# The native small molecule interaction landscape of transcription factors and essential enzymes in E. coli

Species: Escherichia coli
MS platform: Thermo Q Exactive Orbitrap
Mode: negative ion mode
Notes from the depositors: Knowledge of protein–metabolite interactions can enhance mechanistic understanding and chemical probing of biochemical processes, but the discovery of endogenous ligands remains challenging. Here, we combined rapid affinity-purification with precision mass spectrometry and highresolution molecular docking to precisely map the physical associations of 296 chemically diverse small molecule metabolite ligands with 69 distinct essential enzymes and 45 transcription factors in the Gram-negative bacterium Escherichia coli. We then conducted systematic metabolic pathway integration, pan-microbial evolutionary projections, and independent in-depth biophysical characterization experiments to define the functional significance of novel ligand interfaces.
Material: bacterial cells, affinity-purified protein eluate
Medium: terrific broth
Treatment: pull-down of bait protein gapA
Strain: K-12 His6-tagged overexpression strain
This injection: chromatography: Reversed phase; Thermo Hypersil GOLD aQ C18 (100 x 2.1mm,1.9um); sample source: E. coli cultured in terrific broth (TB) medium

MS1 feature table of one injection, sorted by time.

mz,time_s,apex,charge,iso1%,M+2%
197.902,315,2.5e4,-,-,-
181.013,315,2.0e4,-,-,-
144.054,315,1.7e4,-,-,-
107.049,315,1.6e4,-,-,-
176.894,316,2.9e4,-,-,-
144.102,316,2.2e4,-,-,-
341.288,316,2.1e4,-,-,-
156.920,317,6.3e4,-,-,-
218.851,317,1.6e4,-,-,-
225.185,317,1.6e4,-,-,-
201.149,317,1.4e4,-,-,-
327.145,319,1.5e4,-,-,-
359.207,320,1.6e4,-,-,-
212.092,320,1.4e4,-,-,-
234.932,321,1.4e4,-,-,-
112.998,322,3.5e4,-,-,-
194.988,322,1.5e4,-,-,-
162.048,324,1.9e4,-,-,-
253.082,324,1.9e4,-,-,-
189.127,324,1.5e4,-,-,-
207.102,324,1.4e4,-,-,-
125.899,325,1.0e5,-,-,-
204.946,325,7.9e4,-,-,-
206.943,325,5.2e4,-,-,-
160.955,325,4.6e4,-,-,-
138.909,325,2.2e4,-,-,-
218.895,325,1.9e4,-,-,-
290.176,325,1.8e4,-,-,-
226.006,325,1.8e4,-,-,-
257.239,325,1.6e4,-,-,-
174.048,325,1.6e4,-,-,-
262.852,325,1.5e4,-,-,-
343.139,326,1.7e4,-,-,-
186.084,326,1.4e4,-,-,-
107.016,327,1.7e4,-,-,-
244.874,329,6.0e4,-,-,-
343.212,329,1.8e4,-,-,-
387.202,329,1.7e4,-,-,-
144.054,330,1.8e4,-,-,-
188.100,330,1.7e4,-,-,-
390.831,331,3.1e4,-,-,-
285.207,331,2.6e4,-,-,-
181.050,333,1.8e4,-,-,-
311.186,334,1.3e5,-,-,-
125.899,334,1.1e5,-,-,-
179.074,334,1.1e5,-,-,-
215.164,334,5.9e4,-,-,-
284.867,334,5.7e4,-,-,-
456.803,334,2.3e4,-,-,-
296.919,334,2.2e4,-,-,-
130.991,334,1.5e4,-,-,-
210.040,334,1.5e4,-,-,-
362.890,335,2.1e4,-,-,-
161.063,336,2.8e4,-,-,-
150.063,336,1.6e4,-,-,-
122.966,338,8.8e4,-,-,-
188.938,338,7.9e4,-,-,-
140.977,338,3.3e4,-,-,-
150.008,338,2.5e4,-,-,-
546.824,338,2.5e4,-,-,-
297.170,338,1.8e4,-,-,-
496.795,338,1.4e4,-,-,-
277.144,339,7.4e4,-,-,-
440.860,339,4.1e4,-,-,-
160.083,339,3.4e4,-,-,-
256.926,339,2.5e4,-,-,-
127.014,339,1.5e4,-,-,-
506.831,340,2.7e4,-,-,-
324.859,340,2.0e4,-,-,-
184.967,341,5.5e4,-,-,-
190.954,341,3.5e4,-,-,-
147.080,343,2.1e4,-,-,-
206.949,343,2.1e4,-,-,-
341.288,343,1.7e4,-,-,-
195.138,343,1.6e4,-,-,-
334.896,344,1.1e5,-,-,-
400.867,344,7.7e4,-,-,-
294.903,344,5.5e4,-,-,-
299.186,344,2.6e4,-,-,-
350.839,344,2.3e4,-,-,-
612.796,344,2.0e4,-,-,-
268.924,345,1.3e5,-,-,-
180.988,345,9.5e4,-,-,-
166.956,345,3.3e4,-,-,-
389.181,345,2.0e4,-,-,-
175.087,345,2.0e4,-,-,-
197.902,345,1.8e4,-,-,-
230.945,345,1.6e4,-,-,-
196.024,345,1.5e4,-,-,-
144.054,345,1.5e4,-,-,-
244.985,347,1.4e5,-,-,-
186.040,347,2.5e4,-,-,-
144.974,347,2.4e4,-,-,-
134.972,347,2.0e4,-,-,-
194.988,347,1.8e4,-,-,-
251.128,347,1.3e4,-,-,-
133.065,348,1.6e4,-,-,-
190.980,349,1.7e4,-,-,-
359.207,349,1.7e4,-,-,-
109.028,349,1.6e4,-,-,-
